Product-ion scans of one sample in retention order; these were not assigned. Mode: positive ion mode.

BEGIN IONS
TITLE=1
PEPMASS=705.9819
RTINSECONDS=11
705.9835 349
685.9804 89
645.0095 158
644.0080 999
622.0248 332
602.0219 266
582.0294 68
88.0753 50
END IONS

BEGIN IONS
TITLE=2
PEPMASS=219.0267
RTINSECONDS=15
172.0962 99
160.0621 177
148.0615 317
139.0501 999
136.9328 177
128.9846 107
121.0398 369
119.0406 96
119.0188 77
110.9739 208
104.1081 102
98.9762 274
97.0396 74
93.0446 189
END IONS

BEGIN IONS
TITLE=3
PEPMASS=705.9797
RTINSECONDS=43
705.9785 246
685.9797 54
646.0336 45
645.0297 49
644.0106 999
622.0246 79
602.0282 179
88.0750 73
END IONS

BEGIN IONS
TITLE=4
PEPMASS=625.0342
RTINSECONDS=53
623.0311 173
622.0284 999
558.0172 35
540.0059 116
477.9894 45
475.9944 26
455.9881 22
393.9709 23
END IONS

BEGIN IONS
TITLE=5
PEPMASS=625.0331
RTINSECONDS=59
623.0323 180
622.0288 999
558.0167 38
540.0065 114
477.9905 39
475.9944 27
455.9874 20
393.9704 25
END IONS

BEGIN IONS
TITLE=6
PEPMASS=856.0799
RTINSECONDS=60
645.0104 55
644.0107 394
237.0678 31
236.0602 104
235.0576 999
233.0747 34
END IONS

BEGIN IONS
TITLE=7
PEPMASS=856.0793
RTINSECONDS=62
645.0129 31
644.0096 257
239.0925 52
237.0684 67
236.0622 127
235.0575 999
226.9512 53
END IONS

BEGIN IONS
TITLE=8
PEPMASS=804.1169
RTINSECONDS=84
645.0069 35
644.0107 118
226.9527 23
184.1014 86
183.0993 999
183.0647 26
181.0839 259
END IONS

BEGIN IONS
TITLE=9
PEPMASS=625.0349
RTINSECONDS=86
623.0317 175
622.0287 999
558.0157 34
540.0063 117
477.9896 45
475.9940 26
455.9895 21
393.9712 24
END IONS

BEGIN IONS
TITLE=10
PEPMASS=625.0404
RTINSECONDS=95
623.0319 176
622.0289 999
558.0165 36
540.0064 114
477.9893 45
475.9942 26
455.9880 22
393.9712 25
END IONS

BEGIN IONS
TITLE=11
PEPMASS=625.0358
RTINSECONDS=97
623.0320 177
622.0287 999
558.0173 38
540.0060 120
477.9894 45
475.9941 26
455.9878 25
393.9712 27
END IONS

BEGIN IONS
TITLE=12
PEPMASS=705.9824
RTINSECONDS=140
705.9815 435
685.9666 48
645.0143 183
644.0107 999
622.0307 77
602.0207 222
END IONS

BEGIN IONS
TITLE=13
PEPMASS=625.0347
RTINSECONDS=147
623.0319 177
622.0291 999
558.0173 35
540.0060 104
477.9904 44
475.9941 24
455.9875 22
393.9708 22
END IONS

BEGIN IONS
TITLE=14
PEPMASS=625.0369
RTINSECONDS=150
623.0314 180
622.0287 999
558.0181 36
540.0067 111
477.9887 44
475.9934 26
393.9708 26
END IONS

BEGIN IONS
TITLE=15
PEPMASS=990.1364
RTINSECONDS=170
645.0144 27
644.0098 163
387.1290 45
371.1134 24
370.1185 147
369.1159 999
END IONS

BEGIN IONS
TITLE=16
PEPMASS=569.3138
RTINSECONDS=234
569.3141 999
399.0611 32
359.0626 19
341.0602 31
323.1410 21
309.0255 27
291.0362 52
273.0254 33
267.1531 30
255.0137 38
250.1151 31
249.1129 167
237.0063 34
181.0490 24
END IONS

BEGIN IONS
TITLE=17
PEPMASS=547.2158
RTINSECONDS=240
547.2164 999
545.2698 26
545.2057 39
319.1080 32
305.1354 25
285.1299 27
267.1547 129
233.1196 45
END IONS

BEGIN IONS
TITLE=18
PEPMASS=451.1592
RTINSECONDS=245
451.1608 999
449.2192 120
435.2726 79
167.0710 55
END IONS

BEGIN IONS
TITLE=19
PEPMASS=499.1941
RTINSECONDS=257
499.1942 999
497.2723 53
497.1775 300
319.1110 26
315.1246 21
158.9644 23
END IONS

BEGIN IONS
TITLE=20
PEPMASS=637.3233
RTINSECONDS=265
637.3239 453
634.3555 26
633.8436 43
602.0228 32
513.2397 27
512.2416 128
470.2589 58
469.2559 118
346.1751 28
345.1750 215
344.1732 999
343.1643 319
305.0857 31
END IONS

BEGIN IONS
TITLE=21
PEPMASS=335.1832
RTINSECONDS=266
335.1836 999
333.1667 120
235.0961 108
222.0847 60
221.0767 281
154.0626 53
131.0840 61
END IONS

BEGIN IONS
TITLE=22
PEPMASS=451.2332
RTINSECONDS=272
451.2322 999
449.2487 887
449.2142 827
433.2619 128
431.2047 99
251.1341 103
121.1019 142
END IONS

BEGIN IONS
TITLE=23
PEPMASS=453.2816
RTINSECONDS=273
453.2820 999
451.2657 710
451.2292 561
450.2564 89
450.2198 69
433.2480 66
393.2126 52
335.1473 59
251.1253 50
181.0508 54
140.0695 49
END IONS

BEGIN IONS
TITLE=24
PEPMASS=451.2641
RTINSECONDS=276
451.2643 999
449.2502 512
449.2142 303
449.1761 67
433.2515 69
433.2132 63
393.2331 66
387.2267 60
335.1494 75
END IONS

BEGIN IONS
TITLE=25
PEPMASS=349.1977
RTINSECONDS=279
349.1985 999
347.1437 36
212.9125 37
173.0606 50
153.0909 61
137.0618 37
107.0871 64
107.0480 84
END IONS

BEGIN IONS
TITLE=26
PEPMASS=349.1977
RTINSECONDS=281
349.1979 999
347.1787 57
333.1996 44
247.9321 57
207.1327 59
207.0996 52
194.9271 43
153.0376 38
149.0955 43
131.0881 41
117.0694 37
98.9750 59
93.0699 46
END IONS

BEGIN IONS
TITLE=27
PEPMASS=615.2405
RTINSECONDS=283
615.2433 999
613.2178 42
612.3253 48
493.2448 75
492.2469 351
367.1599 46
357.1470 51
335.0914 60
328.1652 51
315.1717 82
202.0878 131
151.0395 62
148.0747 61
END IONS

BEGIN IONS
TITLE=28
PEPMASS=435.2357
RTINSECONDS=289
435.2358 999
433.2223 347
417.2684 95
417.2298 68
377.2266 58
335.1466 51
137.0597 80
END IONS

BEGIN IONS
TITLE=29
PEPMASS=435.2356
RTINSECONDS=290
435.2355 999
433.2183 161
433.1823 80
432.2427 47
419.2376 40
417.2631 43
417.2278 36
335.1863 44
319.1446 52
188.9169 35
153.0545 46
END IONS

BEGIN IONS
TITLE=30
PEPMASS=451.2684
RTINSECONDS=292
451.2648 999
449.2512 663
449.2159 149
433.2517 66
431.2353 57
393.2184 56
335.1823 127
335.1457 114
323.1755 45
265.1469 44
251.1301 52
151.0761 45
139.0745 43
123.0823 60
END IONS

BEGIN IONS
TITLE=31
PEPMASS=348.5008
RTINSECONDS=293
333.2034 999
121.1023 165
82.0298 146
END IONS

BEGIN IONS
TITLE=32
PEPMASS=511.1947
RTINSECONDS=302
511.1947 999
509.3045 268
509.2709 184
509.2348 76
508.2962 44
508.2283 46
375.2016 46
349.1622 62
334.1153 50
185.0445 49
140.0672 43
121.1020 61
END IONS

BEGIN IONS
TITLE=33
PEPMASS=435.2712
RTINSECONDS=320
435.2713 999
433.2530 803
433.2198 387
417.2615 116
377.2226 64
375.2110 92
161.0583 52
107.0832 54
END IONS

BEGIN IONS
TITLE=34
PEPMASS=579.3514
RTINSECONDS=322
579.3492 999
577.3426 523
576.3167 57
522.3043 66
521.3119 75
519.2928 56
463.2728 63
421.2559 61
259.1672 50
END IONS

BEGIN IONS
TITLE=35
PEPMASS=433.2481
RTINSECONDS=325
431.2187 197
415.2314 280
398.2292 143
397.2225 245
246.1425 202
245.1379 806
227.1273 999
189.1117 341
171.1018 781
158.9633 117
135.0792 139
125.0962 666
124.0864 181
97.1028 286
END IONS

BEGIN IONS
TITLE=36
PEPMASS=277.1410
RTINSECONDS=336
277.1430 66
230.9539 114
220.0608 84
219.0574 483
202.0528 56
201.0459 999
183.0369 55
173.0502 165
172.0366 53
97.0650 54
84.9598 89
END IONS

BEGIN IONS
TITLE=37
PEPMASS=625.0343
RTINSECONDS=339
623.0314 175
622.0284 999
558.0159 34
540.0060 106
477.9894 37
475.9941 22
455.9868 20
393.9715 22
END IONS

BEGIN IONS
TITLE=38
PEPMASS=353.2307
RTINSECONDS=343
353.2309 999
247.9288 160
191.1377 166
END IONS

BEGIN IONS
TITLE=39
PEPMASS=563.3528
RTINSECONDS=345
563.3563 999
561.3391 457
560.3254 55
447.2693 51
298.8928 42
177.0556 43
99.0783 42
END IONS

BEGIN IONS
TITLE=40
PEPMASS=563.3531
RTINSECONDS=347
563.3550 999
561.3353 896
560.3325 102
447.2770 69
445.2575 89
371.1584 69
361.1978 70
288.9195 52
213.1094 66
205.1201 60
177.0565 87
174.0699 57
161.0998 52
155.1084 73
END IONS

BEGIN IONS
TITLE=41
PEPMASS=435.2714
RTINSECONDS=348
435.2728 999
433.2561 272
432.2661 30
351.1777 25
335.1878 49
317.1761 33
248.1610 25
193.0825 25
186.0335 30
153.1278 26
140.0678 29
END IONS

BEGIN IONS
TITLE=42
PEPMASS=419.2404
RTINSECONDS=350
419.2407 999
417.2608 71
417.2221 51
417.1953 28
227.1241 34
125.0937 23
90.9769 21
END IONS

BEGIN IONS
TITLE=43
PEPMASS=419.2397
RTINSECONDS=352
419.2416 999
417.2608 170
417.2260 163
245.0658 35
207.1001 45
163.1124 44
END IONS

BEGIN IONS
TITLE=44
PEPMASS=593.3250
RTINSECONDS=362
593.3250 593
591.3360 999
590.3381 421
579.3462 304
451.2322 247
423.2018 527
409.1875 427
377.1881 247
349.1992 259
293.2083 292
213.1079 271
189.1083 346
183.0654 244
123.0416 316
END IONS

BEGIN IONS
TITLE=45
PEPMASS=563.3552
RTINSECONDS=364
563.3575 999
561.3419 690
560.3249 112
543.3177 104
503.2972 86
387.2408 89
373.2188 169
369.2230 82
355.2064 164
227.1285 226
171.0996 163
163.0734 69
157.0886 61
125.0962 109
END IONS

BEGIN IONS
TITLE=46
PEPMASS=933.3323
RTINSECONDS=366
933.3279 999
931.3267 21
740.2740 25
739.2921 40
563.2218 32
177.0531 46
158.9619 27
137.0605 32
END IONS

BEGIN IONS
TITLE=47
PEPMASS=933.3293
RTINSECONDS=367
933.3291 999
739.2706 41
423.1476 23
178.0564 25
177.0563 36
137.0567 22
END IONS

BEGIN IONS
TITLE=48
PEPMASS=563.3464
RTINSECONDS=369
563.3440 999
561.3400 406
543.3217 35
505.3196 27
447.2719 61
373.2197 24
355.2115 32
261.1157 26
227.1278 32
213.1122 51
189.1168 35
177.0596 26
135.0806 30
125.0986 26
END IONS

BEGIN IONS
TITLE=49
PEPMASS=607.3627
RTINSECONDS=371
607.3658 861
605.3627 229
604.3937 125
437.2147 579
424.2026 124
423.2006 999
401.2126 209
397.2223 118
383.2054 218
227.1286 205
211.0919 450
197.0782 126
165.0918 130
125.0954 124
END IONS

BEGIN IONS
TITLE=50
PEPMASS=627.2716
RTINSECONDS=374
627.2703 111
625.3152 59
625.0374 139
624.0325 999
623.0367 90
560.0147 68
542.0156 91
479.9882 47
477.9968 54
457.1715 39
453.1770 41
439.1628 76
227.1294 155
213.1141 57
END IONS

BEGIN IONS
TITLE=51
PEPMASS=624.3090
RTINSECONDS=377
622.0289 999
558.0175 36
540.0062 115
477.9896 41
475.9946 23
455.9875 23
393.9707 26
END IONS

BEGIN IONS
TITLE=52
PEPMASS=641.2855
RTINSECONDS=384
641.2858 999
472.1922 143
471.1925 388
454.1828 232
453.1799 813
437.1942 166
415.1629 131
397.1520 112
301.0969 89
263.0793 139
245.0686 85
228.1317 97
227.1278 665
227.0589 124
END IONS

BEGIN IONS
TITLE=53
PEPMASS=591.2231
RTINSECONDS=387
589.4005 78
589.3433 101
247.0590 300
227.1311 112
205.0479 351
203.1057 276
189.0889 238
175.0742 310
171.0800 81
163.0766 94
161.0574 91
151.0746 88
138.0638 121
137.0595 999
END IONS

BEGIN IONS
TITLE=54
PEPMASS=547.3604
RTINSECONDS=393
547.3617 999
545.3455 329
545.3091 137
515.2475 44
487.3012 44
429.2567 67
389.1982 51
213.1113 45
163.0737 52
END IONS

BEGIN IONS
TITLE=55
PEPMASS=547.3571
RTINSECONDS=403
547.3583 999
545.3426 499
END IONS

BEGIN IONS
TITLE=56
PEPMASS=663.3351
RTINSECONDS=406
663.3350 999
661.3911 93
661.3165 38
660.3723 40
622.0336 82
587.2476 35
476.2324 44
475.2269 196
438.2234 41
437.2142 92
250.1115 48
249.1106 194
227.1300 63
123.0423 37
END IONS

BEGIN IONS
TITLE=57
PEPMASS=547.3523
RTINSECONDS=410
547.3502 999
545.3528 287
545.2994 86
544.3322 46
345.2027 45
223.0925 34
107.0864 51
END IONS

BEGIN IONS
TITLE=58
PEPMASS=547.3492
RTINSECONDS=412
547.3546 999
545.3542 558
545.3094 155
544.3303 79
175.1475 54
END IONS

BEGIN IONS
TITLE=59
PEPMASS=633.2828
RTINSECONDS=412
633.2813 999
631.3569 51
631.2612 65
321.1414 49
320.1356 96
189.1139 43
109.1034 40
END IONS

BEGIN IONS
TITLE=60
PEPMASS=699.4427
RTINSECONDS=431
699.4474 999
697.4404 159
697.3995 90
696.3646 64
644.0082 91
192.1413 43
137.0597 45
END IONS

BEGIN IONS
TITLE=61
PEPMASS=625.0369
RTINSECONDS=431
623.0317 174
622.0286 999
558.0168 38
540.0069 112
477.9893 41
475.9930 28
455.9878 25
393.9702 24
END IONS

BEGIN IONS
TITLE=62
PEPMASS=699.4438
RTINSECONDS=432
699.4445 999
697.4231 169
696.4160 44
511.3304 36
371.1541 39
227.1334 44
213.1160 47
149.0926 51
109.1016 35
END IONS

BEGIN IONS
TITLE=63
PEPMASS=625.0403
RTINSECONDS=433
623.0316 176
622.0290 999
558.0165 42
540.0065 117
477.9890 46
475.9954 23
455.9878 23
393.9703 26
END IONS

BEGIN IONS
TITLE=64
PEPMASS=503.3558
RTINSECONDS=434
503.3552 999
501.3224 84
501.2772 39
437.1775 31
403.1934 30
371.1621 106
314.2168 71
313.2152 274
231.1382 29
209.0794 30
189.1125 46
171.1023 35
125.0966 39
109.1034 45
END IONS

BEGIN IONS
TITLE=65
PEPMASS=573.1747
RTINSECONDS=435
573.1733 999
571.3636 16
570.3336 17
451.1313 28
431.2467 13
381.0996 34
371.1604 13
275.1335 14
233.0794 101
227.1269 15
163.0725 15
149.0618 16
125.0991 18
END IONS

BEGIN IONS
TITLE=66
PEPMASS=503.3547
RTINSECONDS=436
503.3549 999
501.3155 83
501.2738 37
433.1650 45
245.1427 40
226.0907 38
191.1836 43
END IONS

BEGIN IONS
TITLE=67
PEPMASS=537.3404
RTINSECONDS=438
537.3365 999
535.3268 156
409.2132 74
329.2361 64
295.1121 52
291.1567 79
209.1187 63
135.1186 57
125.0967 86
109.1023 81
END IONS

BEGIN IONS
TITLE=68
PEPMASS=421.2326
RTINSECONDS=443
421.2313 678
419.1849 999
369.1979 106
352.1876 59
351.1833 204
337.2139 62
334.1836 51
333.1764 90
322.1510 54
321.1447 569
222.0604 47
221.0544 361
203.0460 130
146.9810 363
END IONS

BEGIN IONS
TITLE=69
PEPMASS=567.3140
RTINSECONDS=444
567.3151 999
565.3409 77
564.3166 36
563.9962 41
451.2321 42
423.1978 169
393.2281 109
379.2031 64
371.2453 57
357.2173 30
211.0919 64
171.1022 30
133.0882 30
121.0632 36
END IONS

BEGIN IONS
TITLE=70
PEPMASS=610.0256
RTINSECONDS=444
610.0221 999
608.3427 52
608.0135 32
607.8624 23
607.3461 34
566.3294 29
551.3154 23
339.1925 36
317.2099 72
181.0860 20
177.1092 33
163.0753 22
133.0856 25
121.0625 23
END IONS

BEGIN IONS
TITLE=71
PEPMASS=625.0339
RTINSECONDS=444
623.0322 179
622.0287 999
558.0170 37
540.0065 120
477.9894 45
475.9930 26
455.9858 22
393.9721 27
END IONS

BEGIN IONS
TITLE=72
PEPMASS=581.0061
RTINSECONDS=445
581.0067 999
579.3387 109
579.0001 126
578.6705 40
578.3552 46
558.0141 53
451.2187 44
439.1629 43
419.2273 43
233.0726 42
133.0845 75
123.0424 39
99.0463 40
89.0608 49
END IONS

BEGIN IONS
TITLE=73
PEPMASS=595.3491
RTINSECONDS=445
595.3466 999
593.3422 75
592.3635 23
592.3273 24
551.6627 48
551.3165 30
435.2238 23
365.1323 27
243.1171 23
200.9477 25
177.1107 48
121.0637 26
END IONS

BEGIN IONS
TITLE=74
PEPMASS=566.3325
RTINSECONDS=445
566.3298 999
564.6602 59
564.3627 84
564.3237 85
563.9896 78
563.3487 180
451.2325 52
424.1996 39
423.1965 81
393.2231 53
153.0908 55
133.0870 62
124.0810 49
121.0660 75
END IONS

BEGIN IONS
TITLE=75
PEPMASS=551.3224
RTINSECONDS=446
551.3209 999
549.6411 55
549.3770 49
549.3175 212
548.3656 118
507.2968 31
391.2055 28
247.2087 27
193.1215 41
166.0875 30
165.0879 39
133.0852 45
124.0802 37
107.0883 29
END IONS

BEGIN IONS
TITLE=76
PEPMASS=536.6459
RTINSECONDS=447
536.6455 999
534.9803 94
534.8318 45
534.6403 94
534.3253 109
533.3110 70
451.2403 40
339.1947 54
267.1221 39
262.9205 65
249.1449 45
247.2076 42
213.1164 40
200.9519 49
END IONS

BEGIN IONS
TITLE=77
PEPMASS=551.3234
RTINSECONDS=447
551.3209 999
549.6498 44
549.3414 196
548.3669 114
548.3300 59
507.3163 57
407.2245 49
385.1734 47
291.1936 43
165.0892 96
133.0856 44
93.0670 50
89.0598 86
END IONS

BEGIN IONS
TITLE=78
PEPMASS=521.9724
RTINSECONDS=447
521.9720 999
520.3356 117
519.9666 104
519.8263 59
519.3781 128
519.3289 226
519.2986 149
363.1809 64
237.1121 58
181.0822 82
139.0712 69
133.0874 76
107.0864 97
END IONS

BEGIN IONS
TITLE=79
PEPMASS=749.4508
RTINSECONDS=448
749.4477 999
747.4391 56
747.3757 18
746.4407 17
683.4095 29
415.2385 16
291.2284 17
273.1838 20
227.1981 21
210.1160 17
203.1415 17
177.1124 16
133.0849 40
END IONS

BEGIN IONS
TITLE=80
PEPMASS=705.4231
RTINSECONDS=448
705.4241 999
703.3934 21
702.4057 24
644.0070 38
227.2030 16
227.1247 28
177.1125 23
171.1056 15
165.0887 14
133.0866 12
121.0655 27
71.0874 15
END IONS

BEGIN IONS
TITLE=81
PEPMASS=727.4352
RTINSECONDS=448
727.4350 999
725.4453 66
725.3680 16
724.4607 22
661.4067 17
397.2209 21
291.2343 17
228.2056 16
227.2005 75
227.1269 36
189.1154 18
171.1038 19
133.0861 26
89.0589 20
END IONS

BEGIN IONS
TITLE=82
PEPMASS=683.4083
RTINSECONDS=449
683.4091 999
681.4196 93
680.4001 46
640.3575 15
617.3674 14
451.2341 17
353.2838 16
227.2001 93
209.1518 14
177.1127 39
133.0839 14
123.0446 14
121.0639 15
89.0611 20
END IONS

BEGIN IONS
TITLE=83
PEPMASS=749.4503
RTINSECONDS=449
749.4470 999
747.4952 37
747.4350 92
746.4619 55
228.2117 30
227.2018 171
177.1115 39
END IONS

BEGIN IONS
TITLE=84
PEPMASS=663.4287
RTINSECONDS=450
663.4289 999
661.8959 194
661.8227 7
661.3935 309
660.3899 7
622.0195 13
335.1837 8
313.2761 8
223.1291 10
205.1225 8
END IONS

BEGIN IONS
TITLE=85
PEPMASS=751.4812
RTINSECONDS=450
751.4804 999
749.9482 165
749.4509 242
748.4322 22
748.3867 14
140.0687 16
133.0858 14
END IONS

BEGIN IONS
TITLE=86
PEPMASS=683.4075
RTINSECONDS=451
683.4095 999
681.4291 129
680.4172 55
619.3935 46
527.3353 29
273.1571 29
227.2014 229
221.1365 34
210.1124 32
171.1023 43
END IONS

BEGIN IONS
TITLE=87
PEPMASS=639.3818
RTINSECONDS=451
639.3823 999
637.4390 27
637.3551 159
311.2883 30
291.2317 25
235.0973 25
228.2075 41
227.1995 347
223.1451 39
209.0811 26
175.1131 28
89.0605 36
END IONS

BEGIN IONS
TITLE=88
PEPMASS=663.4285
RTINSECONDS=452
663.4285 999
661.8987 103
661.4460 67
661.3960 147
622.0181 10
595.3574 9
483.3627 11
421.2655 10
313.2735 13
223.1313 19
191.1406 8
189.1127 8
177.1224 9
163.1124 9
END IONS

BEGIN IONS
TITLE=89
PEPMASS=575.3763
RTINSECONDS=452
575.3761 999
573.8453 86
573.3438 134
572.3771 7
572.0279 11
391.2141 12
337.2433 9
301.1433 23
289.1789 7
227.1254 11
165.0923 8
125.0928 7
121.0658 8
80.9478 9
END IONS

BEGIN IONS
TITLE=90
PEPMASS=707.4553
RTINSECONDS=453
707.4518 999
705.9224 387
705.4206 685
705.3458 41
649.3568 38
644.0133 58
301.1366 40
184.0749 56
119.0845 42
END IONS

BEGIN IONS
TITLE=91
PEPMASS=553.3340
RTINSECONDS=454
553.3345 999
551.8301 126
551.6315 72
551.3335 407
550.6207 182
409.2177 101
393.2306 95
365.2327 118
343.2443 59
291.1951 87
227.1991 221
227.1293 82
189.1130 47
153.0903 50
END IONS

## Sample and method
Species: Homo sapiens
Instrument: maXis
Preparation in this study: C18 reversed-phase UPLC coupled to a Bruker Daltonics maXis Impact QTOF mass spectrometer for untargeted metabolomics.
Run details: method: C18 RP-UPLC, Bruker maXis Impact
Data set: ONR Fecal match - ONR Plasma match
Repository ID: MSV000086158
